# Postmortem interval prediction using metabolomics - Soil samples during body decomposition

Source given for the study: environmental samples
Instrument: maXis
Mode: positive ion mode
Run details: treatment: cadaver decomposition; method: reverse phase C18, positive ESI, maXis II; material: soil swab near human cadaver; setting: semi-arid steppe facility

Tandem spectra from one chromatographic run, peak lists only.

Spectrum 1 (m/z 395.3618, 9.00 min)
++++, 60-100%: m/z 95.0885 125.1273 133.0991 185.1368 241.1949 393.3748
+++, 25-60%: m/z 160.1124 184.1242 188.1457 199.0915 302.2963 312.8997 361.3834 378.3562

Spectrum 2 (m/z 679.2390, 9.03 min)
++++, 60-100%: m/z 365.1363
+++, 25-60%: m/z 337.1059
++, 5-25%: m/z 363.2205 366.1385 677.4673 677.5205
+, 0-5%: m/z 107.0916 267.1088 268.1545 295.1294 338.0695 338.1128 339.1036 676.4337

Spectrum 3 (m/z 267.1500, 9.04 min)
++++, 60-100%: m/z 133.0493 224.0894 250.1244
+++, 25-60%: m/z 155.1103 252.1097 264.7805 265.2031

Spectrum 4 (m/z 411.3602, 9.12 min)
++++, 60-100%: m/z 411.3619
++, 5-25%: m/z 107.0495
+, 0-5%: m/z 159.1219 163.1521 171.1124 177.1594 178.1762 191.1773 197.1276 203.1502 229.1372 279.1588 359.2602 409.3357

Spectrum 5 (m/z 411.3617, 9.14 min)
++++, 60-100%: m/z 411.3629
++, 5-25%: m/z 95.0730 111.1076 253.1971 325.2698 409.3561
+, 0-5%: m/z 107.0496 110.0849 143.1587 149.1377 197.1279 206.1969 369.2159 394.3608

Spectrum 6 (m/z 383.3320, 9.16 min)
++++, 60-100%: m/z 90.0562 145.0905 163.1457 174.1408 182.1972 202.1303 203.1414 247.2375 323.1961 338.3448 369.2424 381.1333
+++, 25-60%: m/z 188.0973 381.3570

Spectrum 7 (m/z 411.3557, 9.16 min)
++++, 60-100%: m/z 112.1170 155.1435 225.1706 227.1203 231.1894 309.2553 341.2547 360.3349 368.1794 409.3286
+++, 25-60%: m/z 165.1695 269.2008 297.1672 324.2540

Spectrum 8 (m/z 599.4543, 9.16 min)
++++, 60-100%: m/z 411.3604
+++, 25-60%: m/z 317.1681
++, 5-25%: m/z 95.0874 209.1121 315.1497 318.1669 411.2967 412.3503 413.3570 597.4727
+, 0-5%: m/z 133.1040 170.1109 295.1869 296.1817

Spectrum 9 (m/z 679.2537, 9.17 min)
++++, 60-100%: m/z 365.1340
+++, 25-60%: m/z 337.1006
++, 5-25%: m/z 283.2573 337.0509 338.1050 365.0543 366.1321 367.1380 677.4980
+, 0-5%: m/z 227.2065 269.1303 339.1120 676.5287 677.3785

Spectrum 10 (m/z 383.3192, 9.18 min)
++++, 60-100%: m/z 145.1078 163.1377 186.1115 203.1365 247.2346 366.3068 381.3010
+++, 25-60%: m/z 125.1333 184.1268 207.1974 229.1969 259.1657 365.2280 381.1482

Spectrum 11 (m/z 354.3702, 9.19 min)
++++, 60-100%: m/z 354.3653
++, 5-25%: m/z 86.0532 98.1027 198.1995 352.2183
+, 0-5%: m/z 97.1064 111.8803 242.8072 288.0802 331.0018 338.2053 352.0561 352.3169 352.3605

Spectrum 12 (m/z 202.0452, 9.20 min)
++++, 60-100%: m/z 202.0445
++, 5-25%: m/z 114.0273 185.1040

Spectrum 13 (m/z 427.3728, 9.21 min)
++++, 60-100%: m/z 427.3784
+++, 25-60%: m/z 95.0864 147.1221 189.1548 193.1944 203.1743 219.1786 409.3663
++, 5-25%: m/z 109.1047 119.0859 219.2060 317.2777 425.3562 425.3815

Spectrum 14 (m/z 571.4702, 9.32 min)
++++, 60-100%: m/z 411.3619
+++, 25-60%: m/z 412.3442
++, 5-25%: m/z 124.0882 133.0801 221.1314 233.1796 265.1926 284.2923 287.1479 337.1080 412.3601 413.3677 568.4623 569.4717

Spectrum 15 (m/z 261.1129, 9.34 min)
++++, 60-100%: m/z 261.1105
++, 5-25%: m/z 201.8434 243.1613
+, 0-5%: m/z 186.1866

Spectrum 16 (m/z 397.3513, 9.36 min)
++++, 60-100%: m/z 395.3710
++, 5-25%: m/z 109.0985 133.0899 159.1122 165.1586 173.1246 227.1793 262.2531 269.1703 275.2591 338.1131 373.1988 375.0876 379.3305

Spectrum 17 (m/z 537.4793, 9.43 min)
++++, 60-100%: m/z 537.4771
++, 5-25%: m/z 91.0566 109.0792 121.1000 133.1074 193.0346 221.1991 239.2413 245.2224 262.2462 263.2352 283.2588 501.4373 533.1816

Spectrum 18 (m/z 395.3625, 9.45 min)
++++, 60-100%: m/z 395.3650
++, 5-25%: m/z 81.0698 107.0775 117.0759 135.1186 159.1060 177.0857 207.0646 213.1431 216.1714 233.1994 247.2463 255.2053 377.3725

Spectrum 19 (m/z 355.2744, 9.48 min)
++++, 60-100%: m/z 222.0627 249.1778 279.2377 311.2869
++, 5-25%: m/z 353.7743

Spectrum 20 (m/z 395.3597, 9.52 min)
++++, 60-100%: m/z 395.3624
+++, 25-60%: m/z 97.1023 141.1298 283.2315
++, 5-25%: m/z 109.0905 117.0426 145.1044 159.1133 161.1245 195.1038 201.1640 241.1813 337.0549 377.2101

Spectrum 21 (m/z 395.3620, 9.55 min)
++++, 60-100%: m/z 395.3641
+++, 25-60%: m/z 145.1038 337.0974
++, 5-25%: m/z 91.0531 95.0884 111.1195 133.1034 165.1468 173.1248 237.1056 275.2841 377.2831 377.3098 393.2119

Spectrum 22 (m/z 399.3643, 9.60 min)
++++, 60-100%: m/z 399.3654
++, 5-25%: m/z 123.0743 173.1244 175.1467 177.1314 179.1287 199.1403 217.1590 261.1017 273.2514 303.3080 380.3534 382.3428 397.3019

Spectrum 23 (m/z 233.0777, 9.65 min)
++++, 60-100%: m/z 233.0772
+, 0-5%: m/z 233.1711

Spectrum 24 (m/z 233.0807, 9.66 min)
++++, 60-100%: m/z 233.0783
+, 0-5%: m/z 208.6349

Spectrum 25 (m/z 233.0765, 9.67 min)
++++, 60-100%: m/z 233.0772
++, 5-25%: m/z 133.0866 214.1379

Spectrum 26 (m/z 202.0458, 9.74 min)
++++, 60-100%: m/z 167.1115
+++, 25-60%: m/z 162.0379

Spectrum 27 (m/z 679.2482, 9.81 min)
++++, 60-100%: m/z 337.1045 365.1334
+++, 25-60%: m/z 366.1336
++, 5-25%: m/z 283.2604 338.0977
+, 0-5%: m/z 168.1008 173.0863 315.1698 325.1606 338.0306 351.2008 365.0325 389.2234 676.5527

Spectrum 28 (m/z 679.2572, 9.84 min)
++++, 60-100%: m/z 365.1348
+++, 25-60%: m/z 337.1038 366.1343
++, 5-25%: m/z 337.0415 338.1184
+, 0-5%: m/z 283.1763 283.2709 339.1087 364.9596 365.2239 367.1327 424.3619 441.3074 677.5581

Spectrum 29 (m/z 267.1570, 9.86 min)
++++, 60-100%: m/z 267.1545
++, 5-25%: m/z 99.0462
+, 0-5%: m/z 265.1429

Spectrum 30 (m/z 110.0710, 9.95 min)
++++, 60-100%: m/z 110.0726
+++, 25-60%: m/z 86.0074
++, 5-25%: m/z 99.0116 105.0161

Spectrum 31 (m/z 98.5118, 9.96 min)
++++, 60-100%: m/z 86.9990 90.9304 97.0054

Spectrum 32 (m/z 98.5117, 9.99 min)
++++, 60-100%: m/z 87.0008
+++, 25-60%: m/z 90.9460
++, 5-25%: m/z 87.0633
